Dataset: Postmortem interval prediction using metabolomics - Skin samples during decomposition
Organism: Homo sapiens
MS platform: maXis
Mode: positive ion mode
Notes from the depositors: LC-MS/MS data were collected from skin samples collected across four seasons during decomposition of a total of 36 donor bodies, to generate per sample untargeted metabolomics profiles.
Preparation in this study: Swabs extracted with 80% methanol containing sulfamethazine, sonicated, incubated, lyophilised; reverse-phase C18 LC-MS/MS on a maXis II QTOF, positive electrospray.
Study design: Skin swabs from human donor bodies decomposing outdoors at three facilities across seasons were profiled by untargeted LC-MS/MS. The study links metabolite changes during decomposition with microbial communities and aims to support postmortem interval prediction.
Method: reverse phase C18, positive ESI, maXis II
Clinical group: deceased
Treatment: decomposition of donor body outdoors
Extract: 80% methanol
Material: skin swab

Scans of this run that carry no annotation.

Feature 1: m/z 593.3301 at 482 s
593.3270:100 591.4233:22 257.0333:20 184.1128:19 537.2679:17 590.4130:17 591.5059:17 279.2281:16 133.0799:16 591.3845:16 163.1093:15 183.0314:15 574.4357:14 117.0953:14 219.1432:13 551.3680:13 575.4630:13 292.1206:13

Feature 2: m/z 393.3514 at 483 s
393.3567:100 255.1986:68 133.1019:63 295.2516:51 311.2270:45 147.1086:44 173.1333:43 125.1318:42 95.0862:38 227.1971:36 159.1123:36 174.1420:35 309.2498:34 309.2701:33 98.1035:32 139.1504:32 145.0621:30 149.0179:30

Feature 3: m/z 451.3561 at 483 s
451.3497:100 449.3369:51 187.1471:35 201.1510:23 241.1953:21 391.3462:21 233.1463:18 203.1851:17 111.0468:15 215.1774:15 133.1080:15 111.0234:15 161.1233:15 233.1685:14 449.2982:13 434.1247:12 205.1990:12 95.0877:12

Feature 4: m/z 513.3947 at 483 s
203.1781:100 513.3875:77 189.1593:66 453.3673:55 191.1783:47 263.1976:41 261.1902:31 177.1641:29 235.1743:23 511.3598:22 287.1949:22 215.1841:19 194.1265:17 204.1641:17 511.3969:17 264.2157:16 176.1397:16 249.1792:16

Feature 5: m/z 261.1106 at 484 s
261.1100:100 147.0641:3

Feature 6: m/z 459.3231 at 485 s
459.3222:100 457.3682:5 457.3255:4 118.9793:2 168.1054:2 175.0173:2 439.3690:2 179.1362:2 95.0866:2 442.3389:2 183.1015:2 245.1735:2 181.0029:2 198.1804:2 164.0886:2 292.0772:2 183.1424:2 314.2533:2

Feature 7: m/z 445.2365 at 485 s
445.2372:100 443.3823:88 442.3669:76 443.3333:40 442.4059:27 409.3443:24 83.0508:24 189.1746:21 425.3455:19 427.3662:18 225.1397:16 141.0930:16 213.1622:15 234.1134:15 245.2033:15 231.0466:14 121.1048:14 234.0754:14

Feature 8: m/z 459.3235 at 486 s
459.3286:100 457.3683:37 441.3660:12 439.3086:12 440.3643:11 439.3784:11 285.2608:9 457.3072:8 175.1515:8 301.2035:8 413.3433:7 189.0993:7 424.4152:6 181.0641:6 442.3465:6 267.1855:5 264.1842:5 157.0878:5

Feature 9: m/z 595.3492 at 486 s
595.3448:100 209.1276:7 193.0902:7 539.3002:7 264.2316:7 557.3963:7 593.3867:7 162.1262:6 184.2209:6 99.0420:5 105.0300:5 593.3284:5 541.2839:5 341.2492:5 165.0524:5 211.1314:5 259.0396:5 309.3245:5

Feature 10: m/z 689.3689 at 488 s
117.0894:100 689.3611:100 175.1337:78 331.2063:74 255.1577:58 273.1815:57 563.3784:51 621.4146:50 389.2563:48 680.4630:44 371.2404:41 186.1269:40 389.1971:40 505.3316:38 263.1312:31 287.1318:31 687.4333:30 388.2311:30

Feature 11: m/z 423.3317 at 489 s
421.3463:100 271.2325:72 245.2239:70 180.9916:69 207.1773:64 181.9985:62 107.0836:59 217.1892:55 177.1607:49 407.3751:49 205.1918:48 109.1006:44 95.0691:41 191.1797:41 161.1359:41 351.2682:40 209.1375:39 203.1813:36

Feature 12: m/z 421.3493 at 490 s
180.9899:100 255.2174:39 243.2148:38 270.2337:37 283.2415:37 156.9798:34 225.2283:33 243.1774:30 180.1782:29 206.1632:29 187.1571:27 351.2628:26 224.1351:25 298.2383:25 165.1226:24 269.1652:24 285.2249:24 311.1289:24

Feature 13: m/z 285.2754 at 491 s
158.1269:100 103.0749:94 89.0492:91 117.0951:86 89.0598:70 196.1890:69 83.0899:67 109.0881:50 261.8659:50 215.1945:42 261.1232:38 267.2706:30 97.0956:14 131.8361:12

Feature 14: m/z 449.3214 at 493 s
449.3170:100 447.2684:17 447.3265:16 431.3584:16 233.1930:11 247.1814:11 314.2551:11 430.3789:10 446.2379:8 221.2039:7 434.3523:7 243.1091:7 147.1167:6 403.3409:6 446.3749:6 373.2788:6 161.1336:6 213.1531:6

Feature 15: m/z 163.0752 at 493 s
163.0780:100 105.0382:35 138.6245:7

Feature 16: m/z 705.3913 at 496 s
705.3878:100 246.9812:27 703.5344:22 175.1270:21 447.1934:18 702.5088:16 233.1777:14 632.5024:13 361.1436:12 177.0370:10 208.9852:10 404.2103:10 677.4479:10 159.1293:9 117.0985:9 259.0741:9 283.1498:9 701.9505:9

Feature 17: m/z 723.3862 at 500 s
723.3895:100 415.3659:9 415.3483:9 409.1399:7 721.5092:5 189.1115:5 667.3290:5 273.1802:5 365.1910:5 233.1828:5 720.5187:4 183.0872:4 331.1869:4 409.1058:4 154.1247:4 611.2600:4 721.4597:4 121.1039:4

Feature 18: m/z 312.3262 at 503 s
107.0868:100 102.0903:72 310.3044:64 115.0731:60 163.1486:57 149.1251:54 195.1032:53 149.0424:47 184.1714:46 295.2043:42 256.2573:31

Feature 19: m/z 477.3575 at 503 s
477.3590:100 249.1138:14 475.3383:11 413.2199:11 85.0704:10 391.3256:10 457.3618:10 253.0322:9 279.1766:9 238.1348:8 175.0689:8 221.1678:8 293.2793:7 277.1194:7 275.1328:7 463.3458:6 419.2336:6

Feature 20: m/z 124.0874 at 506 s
124.0863:100 124.0587:19

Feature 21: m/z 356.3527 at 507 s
311.3451:100 189.0896:98 111.1176:94 112.0763:83 221.1238:81 321.3178:70 339.3342:70

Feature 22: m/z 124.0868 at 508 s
124.0867:100 124.0631:28 123.0543:11

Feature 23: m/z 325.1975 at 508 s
325.1969:100 183.1423:8 182.0914:6 237.1279:6 95.0776:6 323.2043:5 136.9898:4 267.1969:4

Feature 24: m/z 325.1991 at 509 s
325.2000:100 323.3269:6 227.1806:5 248.9794:3

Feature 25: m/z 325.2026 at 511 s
325.1982:100 309.2539:5 159.9731:4 111.1147:4 323.2124:4 307.3037:4 150.0850:3 225.2507:3 269.1338:3 264.2459:3 187.1449:3 201.0415:3 248.2573:2 267.1447:2 323.6816:1

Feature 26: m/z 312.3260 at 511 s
312.3295:100 111.1225:20 187.0664:17 121.1070:16 211.1801:16 101.0653:14 175.1419:11 239.9862:8

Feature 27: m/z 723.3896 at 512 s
723.4004:100 117.0913:18 621.3260:17 379.3326:16 296.2639:14 721.3529:14 177.0850:13 241.1669:13 667.3275:13 555.1912:13 720.5035:12 721.5323:12 413.2576:12 676.5143:11 163.0631:11 567.1620:11 351.0764:11 338.1127:11

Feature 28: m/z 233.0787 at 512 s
233.0784:100 187.0763:6

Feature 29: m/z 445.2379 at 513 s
445.2351:100 443.3175:35 333.1082:33 443.3836:29 315.0987:28 102.0667:25 195.1217:23 221.1967:23 331.1339:22 331.2973:21 199.1486:20 221.1242:19 425.3701:19 170.1586:17 135.1142:17 185.1291:17 255.1872:17 259.0447:16

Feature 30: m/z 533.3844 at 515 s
533.3849:100 218.1538:4 530.4056:4 179.1875:4 168.1172:3 273.2034:3 183.1993:3 289.2854:3 147.1149:3 531.4023:3 362.3886:3 249.0964:3 325.1527:2 524.8209:2 530.3607:2 276.2050:2 277.2208:2 473.3214:2
